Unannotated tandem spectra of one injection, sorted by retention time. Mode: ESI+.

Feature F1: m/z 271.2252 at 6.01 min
95.087: 97, 98.066: 128,
124.118: 77, 135.115: 80,
137.095: 155, 137.128: 117,
143.105: 106, 156.145: 88,
174.099: 73, 176.144: 100,
193.168: 73, 235.162: 93,
252.161: 113, 271.222: 1000

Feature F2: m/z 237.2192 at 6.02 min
125.096: 131, 133.107: 120,
135.123: 133, 137.131: 113,
150.143: 115, 168.127: 45,
219.207: 449, 220.215: 70,
226.073: 43, 231.093: 181,
237.217: 1000

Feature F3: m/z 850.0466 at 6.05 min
319.947: 96, 543.932: 114,
563.951: 92, 655.951: 96,
675.899: 121, 676.032: 105,
807.961: 1000, 807.995: 950,
808.955: 225, 809.017: 147,
809.083: 93, 846.516: 134,
847.507: 126, 848.497: 113

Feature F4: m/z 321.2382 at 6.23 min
109.064: 70, 125.098: 70,
138.984: 72, 140.105: 70,
173.133: 127, 179.138: 74,
237.155: 62, 257.052: 70,
273.056: 56, 279.189: 84,
291.196: 76, 302.220: 101,
319.236: 113, 321.241: 1000

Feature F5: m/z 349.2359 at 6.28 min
117.046: 989, 121.096: 1000,
153.084: 472, 193.066: 371,
207.123: 629, 221.130: 494,
234.146: 719, 241.041: 449,
307.196: 595, 329.252: 618,
330.245: 831

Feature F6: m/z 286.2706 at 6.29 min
76.075: 152, 95.081: 15,
152.057: 7, 164.080: 8,
165.126: 8, 211.215: 9,
231.208: 10, 243.228: 7,
249.145: 7, 249.218: 11,
267.235: 9, 268.264: 103,
269.247: 39, 286.273: 1000

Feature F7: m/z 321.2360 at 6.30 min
99.083: 220, 111.117: 200,
122.945: 165, 179.095: 173,
193.154: 123, 243.218: 143,
247.130: 131, 280.197: 136,
284.139: 143, 291.191: 123,
298.167: 148, 305.137: 217,
319.222: 531, 321.234: 1000

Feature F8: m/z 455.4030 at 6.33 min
91.053: 61, 95.087: 63,
153.097: 54, 181.088: 67,
183.102: 53, 243.125: 48,
249.174: 41, 252.164: 51,
265.186: 49, 320.294: 1000,
321.298: 323, 322.301: 63,
437.351: 60, 455.396: 855

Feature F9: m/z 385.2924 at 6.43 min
99.058: 738, 147.114: 727,
151.117: 738, 178.055: 863,
205.193: 762, 209.106: 762,
235.086: 715, 235.131: 898,
242.276: 772, 293.184: 750,
298.275: 727, 325.227: 738,
343.195: 1000, 383.164: 795

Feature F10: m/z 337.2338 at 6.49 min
97.066: 42, 153.095: 35,
166.078: 25, 166.157: 39,
185.045: 25, 225.115: 40,
243.222: 24, 248.093: 22,
250.086: 23, 318.274: 25,
319.272: 35, 334.349: 28,
335.217: 27, 337.233: 1000

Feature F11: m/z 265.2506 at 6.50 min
145.102: 293, 147.114: 440,
205.136: 431, 228.049: 483,
247.242: 129, 265.247: 1000

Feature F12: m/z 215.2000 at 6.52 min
85.102: 354, 93.066: 287,
95.086: 426, 98.879: 135,
129.098: 143, 140.008: 198,
172.961: 245, 177.157: 203,
178.166: 169, 215.204: 1000

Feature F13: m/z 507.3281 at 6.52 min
94.068: 64, 115.084: 69,
133.085: 167, 149.132: 141,
155.138: 63, 171.059: 72,
173.075: 64, 214.179: 78,
295.236: 80, 365.142: 67,
491.384: 70, 505.220: 74,
505.312: 97, 507.333: 1000

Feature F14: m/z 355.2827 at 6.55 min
99.082: 205, 117.052: 1000,
165.125: 278, 221.187: 245,
237.219: 268, 259.052: 295,
279.188: 195, 307.265: 219,
319.259: 219, 331.303: 420,
336.300: 238, 337.310: 205,
353.270: 411, 355.287: 963

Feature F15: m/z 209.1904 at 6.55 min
83.080: 125, 97.099: 194,
99.044: 174, 111.079: 242,
169.089: 145, 186.967: 145,
191.179: 564, 209.191: 1000

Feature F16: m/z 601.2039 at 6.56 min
231.065: 25, 233.078: 67,
234.084: 29, 269.246: 22,
283.261: 33, 285.243: 20,
319.223: 27, 381.095: 130,
382.106: 45, 479.169: 76,
480.171: 40, 598.459: 32,
599.351: 22, 601.205: 1000

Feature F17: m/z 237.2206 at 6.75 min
83.084: 72, 97.106: 119,
108.089: 41, 109.099: 122,
121.099: 179, 123.113: 56,
125.096: 55, 142.128: 55,
215.185: 174, 219.202: 73,
220.208: 73, 237.217: 1000

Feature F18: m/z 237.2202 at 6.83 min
83.080: 34, 95.084: 43,
97.058: 67, 99.071: 32,
105.036: 34, 107.083: 39,
121.098: 163, 123.119: 43,
135.116: 138, 149.125: 31,
149.148: 56, 219.211: 216,
220.208: 37, 237.217: 1000

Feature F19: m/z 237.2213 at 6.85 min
98.073: 593, 121.099: 1000,
122.106: 791, 135.117: 547,
137.130: 907, 149.129: 814,
215.040: 535, 216.031: 407

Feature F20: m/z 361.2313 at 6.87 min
133.106: 78, 155.995: 51,
163.065: 114, 185.051: 55,
185.071: 139, 189.129: 99,
197.149: 83, 297.169: 70,
315.232: 56, 317.248: 68,
317.300: 101, 342.303: 58,
359.094: 59, 361.228: 1000

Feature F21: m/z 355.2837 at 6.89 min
109.100: 282, 111.119: 262,
115.092: 308, 117.050: 249,
165.163: 318, 245.224: 279,
263.223: 1000, 263.243: 800,
279.271: 200, 313.280: 193,
331.286: 469, 337.267: 898,
338.259: 315, 353.302: 275

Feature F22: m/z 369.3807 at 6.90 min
95.083: 42, 135.113: 29,
156.076: 38, 169.128: 52,
190.075: 41, 191.181: 34,
221.145: 31, 309.250: 35,
316.267: 30, 324.326: 458,
325.324: 259, 327.138: 34,
331.293: 32, 369.378: 1000

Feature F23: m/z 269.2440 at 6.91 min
95.088: 151, 97.098: 260,
111.115: 129, 121.074: 128,
135.105: 130, 163.145: 205,
193.192: 126, 199.172: 211,
219.193: 218, 219.215: 305,
229.218: 269, 237.220: 1000,
238.225: 133, 269.246: 607

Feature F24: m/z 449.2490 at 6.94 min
123.036: 20, 166.099: 23,
171.117: 21, 259.151: 21,
288.210: 22, 369.286: 1000,
370.289: 210, 371.291: 38,
447.331: 30

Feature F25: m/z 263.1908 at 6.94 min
83.080: 188, 95.084: 291,
110.104: 308, 162.132: 261,
179.135: 218, 182.149: 171,
221.196: 222, 224.197: 299,
234.130: 201, 243.213: 192,
245.219: 440, 246.226: 299,
261.107: 261, 263.188: 1000

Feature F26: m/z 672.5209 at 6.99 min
115.112: 293, 117.095: 200,
156.114: 234, 173.158: 1000,
174.167: 191, 193.161: 230,
277.224: 200, 305.224: 243,
347.257: 458, 485.335: 295,
568.344: 232, 655.514: 505,
669.423: 280, 669.497: 347

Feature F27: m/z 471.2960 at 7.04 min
113.097: 35, 124.990: 33,
133.085: 63, 137.099: 35,
153.093: 44, 183.098: 36,
195.123: 280, 196.126: 50,
285.274: 49, 391.336: 1000,
392.341: 188, 393.350: 36,
435.214: 111, 469.315: 82

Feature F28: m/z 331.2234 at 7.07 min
87.074: 383, 107.078: 294,
109.091: 285, 151.086: 323,
151.101: 315, 190.162: 289,
222.241: 477, 225.083: 315,
239.200: 634, 239.239: 583,
264.255: 294, 313.230: 647,
313.283: 1000, 329.171: 506

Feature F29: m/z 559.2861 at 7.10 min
97.096: 73, 111.087: 42,
123.050: 41, 177.085: 41,
237.107: 41, 241.263: 53,
256.266: 75, 265.069: 39,
265.962: 39, 275.112: 38,
451.285: 40, 479.409: 70,
557.397: 57, 559.293: 1000

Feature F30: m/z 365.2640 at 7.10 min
110.073: 632, 143.110: 621,
165.166: 621, 181.087: 579,
235.253: 747, 243.103: 685,
253.144: 685, 257.136: 716,
277.209: 727, 303.223: 769,
307.258: 800, 325.210: 874,
336.192: 590, 363.258: 1000

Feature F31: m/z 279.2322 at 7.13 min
91.056: 420, 95.090: 966,
97.103: 398, 109.107: 756,
123.118: 420, 125.096: 420,
149.029: 432, 149.099: 608,
153.134: 466, 161.135: 477,
165.127: 591, 195.143: 511,
261.235: 506, 279.236: 1000

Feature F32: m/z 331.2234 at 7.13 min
81.073: 152, 95.084: 83,
109.098: 133, 113.079: 101,
143.101: 67, 147.118: 100,
221.222: 100, 239.235: 1000,
257.244: 86, 263.238: 89,
307.213: 82, 313.274: 841,
314.277: 189, 331.220: 944

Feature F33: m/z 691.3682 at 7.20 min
239.090: 12, 243.129: 6,
264.240: 5, 309.125: 8,
347.256: 6, 363.263: 6,
365.135: 7, 571.422: 101,
572.421: 33, 611.497: 6,
612.483: 6, 688.428: 8,
689.430: 19, 691.372: 1000

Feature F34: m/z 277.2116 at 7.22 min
125.042: 642, 131.092: 651,
138.062: 1000, 163.112: 538,
164.004: 415, 178.079: 736,
234.098: 434, 240.099: 566,
243.177: 519, 255.289: 453,
256.054: 642, 259.142: 585,
260.218: 557, 272.162: 632

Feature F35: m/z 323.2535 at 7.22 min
119.089: 252, 133.108: 270,
178.105: 216, 187.116: 313,
191.182: 255, 224.217: 216,
245.243: 209, 259.223: 212,
261.100: 212, 277.152: 209,
277.187: 345, 305.240: 406,
307.268: 273, 321.220: 1000

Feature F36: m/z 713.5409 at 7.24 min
101.095: 56, 115.110: 376,
117.089: 120, 173.151: 1000,
174.155: 136, 175.130: 69,
231.192: 398, 232.196: 72,
233.173: 65, 249.205: 82,
289.234: 123, 347.276: 66,
633.448: 102, 713.533: 125

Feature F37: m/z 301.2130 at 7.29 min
109.103: 100, 121.097: 82,
135.119: 146, 211.206: 76,
219.213: 159, 237.221: 518,
238.225: 126, 245.182: 69,
255.233: 74, 271.227: 104,
282.065: 81, 282.250: 90,
299.259: 350, 301.212: 1000

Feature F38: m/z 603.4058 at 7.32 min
95.088: 20, 121.100: 16,
135.083: 19, 149.062: 20,
283.261: 20, 307.193: 17,
319.201: 16, 345.235: 16,
349.207: 23, 443.307: 22,
545.398: 60, 546.409: 28,
601.411: 43, 603.408: 1000

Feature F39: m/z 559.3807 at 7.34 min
143.114: 628, 191.168: 506,
237.097: 449, 241.092: 442,
247.165: 512, 248.184: 577,
253.109: 461, 283.249: 782,
283.285: 455, 313.267: 705,
497.350: 474, 501.360: 615,
502.376: 685, 557.374: 1000

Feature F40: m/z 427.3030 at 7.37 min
95.088: 14, 153.093: 13,
177.075: 10, 272.053: 11,
272.079: 13, 273.170: 10,
307.171: 13, 324.327: 10,
369.293: 15, 384.192: 212,
385.196: 69, 386.201: 15,
425.225: 14, 427.303: 1000

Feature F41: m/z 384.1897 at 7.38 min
121.096: 26, 218.086: 31,
242.125: 23, 272.066: 113,
273.068: 32, 277.221: 23,
292.088: 25, 324.335: 25,
340.205: 22, 343.202: 30,
356.200: 31, 359.215: 28,
369.283: 23, 384.188: 1000

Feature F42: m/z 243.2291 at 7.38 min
81.067: 29, 85.097: 35,
89.056: 34, 101.055: 91,
103.077: 37, 121.095: 29,
125.092: 46, 147.117: 67,
149.126: 39, 173.148: 29,
181.147: 13, 207.131: 29,
226.106: 42, 243.229: 1000

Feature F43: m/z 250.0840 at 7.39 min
83.090: 350, 105.029: 420,
125.136: 198, 135.110: 336,
170.157: 166, 175.145: 184,
177.068: 180, 191.139: 166,
204.086: 265, 205.094: 346,
222.069: 184, 231.206: 290,
232.075: 1000, 233.049: 173

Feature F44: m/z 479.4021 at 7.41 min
89.061: 340, 111.115: 101,
133.086: 753, 134.101: 92,
177.091: 90, 177.115: 467,
283.179: 653, 283.264: 450,
284.181: 85, 284.272: 128,
285.285: 264, 329.308: 120,
477.361: 81, 479.398: 1000

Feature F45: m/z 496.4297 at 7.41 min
89.059: 73, 133.087: 168,
177.113: 148, 221.132: 43,
227.126: 49, 283.173: 243,
283.258: 104, 284.173: 44,
285.277: 46, 329.304: 52,
435.363: 83, 479.390: 1000,
480.394: 294, 481.405: 48

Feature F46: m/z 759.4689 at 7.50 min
99.034: 503, 121.101: 483,
186.126: 517, 192.143: 564,
248.123: 557, 266.196: 543,
283.262: 1000, 311.306: 510,
335.197: 537, 403.164: 503,
503.240: 785, 756.549: 530,
757.461: 537, 757.503: 912

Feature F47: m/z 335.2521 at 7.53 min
183.139: 65, 200.996: 18,
245.225: 25, 252.856: 54,
265.118: 43, 270.081: 61,
287.226: 56, 301.201: 42,
305.235: 52, 319.282: 83,
332.722: 19, 333.105: 41,
333.233: 38, 335.250: 1000

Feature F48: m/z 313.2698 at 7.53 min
109.098: 438, 111.071: 716,
139.070: 383, 161.098: 370,
210.177: 401, 219.200: 790,
227.194: 482, 251.222: 809,
267.224: 796, 270.245: 827,
271.212: 1000, 285.247: 957,
286.249: 463, 297.278: 469

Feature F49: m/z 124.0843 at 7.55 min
97.074: 61, 107.061: 128,
107.086: 67, 124.084: 1000

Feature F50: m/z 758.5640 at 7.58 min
117.089: 120, 133.084: 242,
161.122: 94, 177.112: 340,
265.159: 101, 283.171: 124,
283.265: 1000, 284.264: 159,
299.295: 227, 327.210: 91,
333.172: 102, 547.345: 100,
756.512: 109, 758.567: 678

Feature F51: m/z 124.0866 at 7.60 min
97.058: 67, 124.088: 1000

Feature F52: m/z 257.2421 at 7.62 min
81.066: 34, 85.102: 32,
89.058: 66, 103.074: 58,
107.083: 34, 111.078: 39,
111.119: 31, 117.090: 34,
139.105: 32, 140.063: 36,
187.170: 31, 199.169: 37,
207.994: 28, 257.243: 1000

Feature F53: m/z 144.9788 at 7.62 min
91.993: 72, 103.953: 151,
121.966: 1000, 122.965: 74,
123.959: 65, 131.955: 55,
132.078: 22, 144.980: 714

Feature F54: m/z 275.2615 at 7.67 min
102.086: 82, 103.071: 81,
111.129: 60, 164.170: 61,
170.981: 60, 191.193: 57,
195.185: 60, 203.189: 56,
215.191: 81, 219.209: 52,
257.249: 1000, 258.256: 356,
273.181: 66, 273.223: 52

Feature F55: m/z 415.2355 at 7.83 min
95.084: 39, 97.061: 146,
99.108: 37, 102.091: 38,
115.071: 37, 165.044: 38,
186.014: 36, 237.109: 41,
267.263: 40, 373.170: 40,
381.335: 108, 389.092: 31,
399.329: 63, 415.236: 1000

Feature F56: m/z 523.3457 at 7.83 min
161.076: 87, 203.190: 74,
205.074: 62, 211.082: 74,
227.202: 80, 244.121: 94,
247.162: 61, 265.138: 68,
287.153: 63, 423.326: 81,
481.320: 64, 521.344: 376,
521.385: 207, 523.339: 1000

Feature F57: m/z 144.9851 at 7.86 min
103.950: 284, 103.963: 232,
121.968: 1000, 122.970: 81,
131.972: 315

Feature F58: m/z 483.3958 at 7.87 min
107.091: 135, 177.120: 109,
179.107: 91, 197.140: 102,
227.121: 105, 237.134: 93,
275.049: 105, 285.227: 109,
321.272: 93, 464.387: 138,
465.341: 106, 465.394: 208,
481.267: 144, 481.379: 1000

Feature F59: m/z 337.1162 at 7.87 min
97.111: 976, 115.083: 695,
141.077: 659, 175.159: 622,
193.178: 573, 197.175: 536,
217.160: 634, 277.237: 524,
280.279: 842, 281.130: 586,
293.181: 683, 293.250: 805,
335.115: 671, 335.209: 1000

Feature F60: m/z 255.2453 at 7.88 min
81.072: 161, 95.092: 272,
97.098: 151, 121.108: 210,
123.121: 128, 125.141: 151,
135.125: 142, 137.137: 216,
143.099: 208, 149.123: 145,
191.186: 1000, 192.189: 155,
209.199: 872, 210.193: 153

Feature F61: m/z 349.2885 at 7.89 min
97.110: 1000, 106.075: 663,
203.188: 316, 219.878: 189,
305.268: 842, 332.261: 305,
347.135: 505, 347.266: 726

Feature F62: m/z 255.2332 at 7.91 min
93.059: 262, 96.081: 153,
121.099: 181, 123.038: 153,
125.076: 147, 149.146: 138,
163.136: 203, 167.127: 165,
182.188: 144, 205.188: 781,
209.185: 160, 223.202: 224,
237.109: 178, 255.236: 1000

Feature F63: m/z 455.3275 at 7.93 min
81.034: 182, 115.116: 834,
117.094: 663, 173.160: 1000,
174.163: 127, 175.137: 327,
176.145: 111, 185.136: 125,
231.185: 136, 231.208: 316,
233.162: 154, 233.185: 342,
291.227: 190, 371.254: 120

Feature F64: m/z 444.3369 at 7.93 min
101.098: 62, 115.116: 312,
116.118: 58, 117.097: 1000,
118.095: 85, 135.104: 101,
173.162: 348, 175.142: 583,
176.153: 54, 233.188: 324,
234.194: 52, 291.193: 93,
291.233: 89, 367.281: 52

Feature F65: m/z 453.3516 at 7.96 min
81.029: 201, 101.095: 116,
115.108: 946, 117.087: 660,
173.150: 1000, 174.148: 129,
174.166: 123, 175.130: 541,
214.160: 122, 231.190: 342,
233.171: 332, 249.196: 206,
347.266: 123, 371.234: 119

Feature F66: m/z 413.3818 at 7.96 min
107.098: 141, 117.058: 153,
135.116: 263, 154.115: 141,
159.118: 254, 173.142: 228,
213.177: 215, 232.203: 141,
395.359: 268, 395.399: 593,
396.398: 148, 411.222: 136,
411.311: 354, 413.385: 1000

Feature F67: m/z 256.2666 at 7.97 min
109.098: 17, 135.094: 31,
139.087: 28, 191.190: 60,
195.099: 31, 209.197: 33,
233.178: 11, 238.246: 60,
238.267: 45, 256.268: 1000

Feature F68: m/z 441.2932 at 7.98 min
95.089: 950, 115.109: 461,
117.104: 617, 135.119: 425,
175.142: 979, 209.158: 511,
228.169: 617, 233.182: 652,
238.098: 390, 245.203: 362,
255.146: 482, 271.157: 468,
423.339: 553, 439.325: 1000

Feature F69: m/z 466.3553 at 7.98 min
115.116: 221, 173.165: 291,
180.062: 208, 181.106: 197,
187.153: 379, 195.140: 187,
205.140: 187, 207.097: 219,
211.154: 469, 225.184: 269,
241.224: 189, 249.198: 197,
417.345: 197, 466.350: 1000

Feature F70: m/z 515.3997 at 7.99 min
97.103: 174, 123.045: 179,
133.091: 287, 158.126: 191,
206.124: 216, 267.211: 162,
295.114: 181, 311.305: 1000,
312.291: 287, 347.247: 162,
437.321: 248, 513.339: 311,
513.368: 392, 513.409: 458

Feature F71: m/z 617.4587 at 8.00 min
176.126: 74, 177.114: 67,
185.094: 79, 186.133: 78,
187.104: 58, 197.075: 56,
215.174: 57, 221.137: 55,
234.187: 54, 251.251: 62,
318.167: 87, 347.206: 77,
615.416: 114, 617.457: 1000

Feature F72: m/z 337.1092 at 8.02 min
95.092: 734, 98.086: 862,
109.103: 851, 119.093: 777,
193.090: 788, 205.135: 713,
225.140: 798, 235.124: 692,
292.283: 745, 319.291: 670,
319.322: 734, 320.277: 702,
335.223: 968, 335.248: 1000

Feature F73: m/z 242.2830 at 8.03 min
97.104: 689, 98.074: 729,
103.080: 743, 136.120: 892,
183.113: 919, 200.206: 689,
215.212: 838, 229.862: 460,
233.188: 1000

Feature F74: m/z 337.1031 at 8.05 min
95.090: 740, 109.107: 644,
117.961: 808, 119.094: 849,
195.207: 575, 219.082: 863,
224.110: 931, 228.191: 1000,
231.150: 767, 251.199: 876,
261.267: 753, 281.144: 644,
287.125: 918, 321.274: 630

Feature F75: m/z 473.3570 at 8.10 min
101.096: 55, 115.073: 88,
115.112: 481, 117.090: 1000,
118.095: 76, 173.152: 337,
175.129: 583, 176.135: 48,
231.191: 37, 233.172: 247,
234.174: 50, 291.213: 175,
309.224: 43, 349.242: 38

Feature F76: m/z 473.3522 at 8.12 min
101.094: 30, 115.072: 48,
115.109: 401, 117.089: 1000,
118.093: 118, 173.152: 405,
174.156: 48, 175.131: 631,
176.135: 58, 231.194: 28,
233.173: 344, 291.212: 122,
349.252: 38, 407.299: 36

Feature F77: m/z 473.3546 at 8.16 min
101.087: 36, 115.072: 221,
115.110: 415, 116.114: 36,
117.087: 1000, 118.090: 76,
173.150: 509, 175.130: 688,
176.127: 49, 233.169: 315,
234.172: 54, 234.185: 66,
291.212: 151, 349.251: 43

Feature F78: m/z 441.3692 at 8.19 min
97.061: 185, 133.078: 173,
177.146: 121, 187.109: 152,
191.179: 121, 192.109: 131,
232.165: 133, 232.223: 150,
235.101: 131, 247.183: 115,
311.293: 135, 377.326: 121,
423.326: 131, 441.366: 1000

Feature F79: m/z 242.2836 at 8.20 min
85.088: 66, 179.097: 89,
179.166: 71, 225.146: 40,
242.287: 1000

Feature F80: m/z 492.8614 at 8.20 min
81.062: 432, 115.111: 740,
117.093: 1000, 118.097: 450,
153.086: 408, 173.151: 905,
203.135: 420, 233.115: 426,
263.093: 402, 281.245: 456,
292.197: 426, 387.275: 474,
491.308: 408, 491.354: 953

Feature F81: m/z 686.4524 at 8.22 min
117.090: 750, 139.048: 363,
175.127: 614, 175.142: 445,
176.133: 386, 182.126: 345,
227.149: 414, 340.231: 341,
375.196: 359, 683.499: 454,
683.966: 445, 684.452: 359,
684.498: 359, 686.462: 1000

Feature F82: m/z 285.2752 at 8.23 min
89.058: 33, 93.046: 50,
97.063: 33, 103.075: 89,
115.073: 34, 139.110: 66,
139.146: 61, 147.112: 34,
201.173: 54, 247.241: 34,
249.148: 49, 266.185: 34,
267.113: 34, 285.277: 1000

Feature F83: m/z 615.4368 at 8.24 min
151.080: 42, 173.093: 42,
199.020: 41, 223.131: 43,
237.120: 43, 239.156: 42,
243.151: 41, 288.259: 42,
292.220: 54, 469.394: 54,
499.371: 46, 612.493: 43,
613.454: 71, 615.440: 1000

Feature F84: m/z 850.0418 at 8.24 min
99.082: 80, 154.987: 65,
228.138: 85, 344.087: 65,
460.975: 67, 655.981: 113,
675.983: 136, 676.026: 72,
694.003: 75, 807.916: 76,
808.014: 1000, 808.960: 150,
809.028: 154, 810.018: 66

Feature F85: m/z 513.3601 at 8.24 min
115.106: 268, 117.086: 583,
166.086: 106, 173.151: 443,
174.154: 116, 175.127: 260,
231.199: 273, 233.169: 279,
257.238: 130, 289.228: 167,
369.258: 107, 457.430: 116,
494.447: 137, 513.365: 1000

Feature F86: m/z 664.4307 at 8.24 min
107.088: 238, 109.063: 192,
117.091: 215, 161.095: 224,
193.082: 212, 249.191: 189,
329.180: 198, 329.300: 212,
341.337: 226, 381.226: 195,
386.220: 215, 495.262: 195,
661.420: 287, 664.441: 1000

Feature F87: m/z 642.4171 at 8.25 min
133.087: 67, 144.075: 54,
177.104: 70, 178.114: 70,
265.158: 85, 290.175: 48,
295.188: 50, 317.168: 173,
325.175: 57, 639.414: 91,
639.491: 54, 639.942: 58,
640.451: 54, 642.423: 1000

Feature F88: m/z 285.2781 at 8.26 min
89.057: 537, 96.088: 528,
101.058: 574, 121.096: 657,
123.111: 695, 135.105: 555,
139.103: 509, 159.131: 695,
167.070: 722, 171.126: 713,
174.144: 509, 187.161: 537,
243.225: 787, 283.116: 1000

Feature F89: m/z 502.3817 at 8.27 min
115.110: 555, 117.089: 1000,
118.092: 217, 135.098: 98,
173.152: 718, 175.131: 521,
176.134: 127, 233.172: 337,
234.171: 94, 309.229: 78,
349.248: 92, 407.293: 72,
499.381: 104, 500.397: 121

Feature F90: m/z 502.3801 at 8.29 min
101.097: 70, 115.074: 78,
115.112: 343, 117.090: 1000,
118.093: 101, 173.152: 388,
174.156: 79, 175.132: 605,
176.137: 55, 231.193: 58,
233.175: 450, 291.215: 197,
349.262: 65, 407.299: 75

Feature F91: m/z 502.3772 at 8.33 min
99.076: 53, 101.091: 58,
115.073: 95, 115.109: 498,
116.114: 63, 117.088: 1000,
118.092: 54, 173.151: 407,
175.130: 658, 176.132: 86,
233.171: 396, 234.172: 68,
291.213: 153, 349.257: 57

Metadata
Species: Homo sapiens
Mass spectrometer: maXis
Preparation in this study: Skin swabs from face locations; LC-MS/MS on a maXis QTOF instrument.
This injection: treatment: no cleanser (washout, water only); material: facial skin swab; time: end of washout, week 4
Title: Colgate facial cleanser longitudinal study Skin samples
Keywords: Facial cleanser, skin, temporal
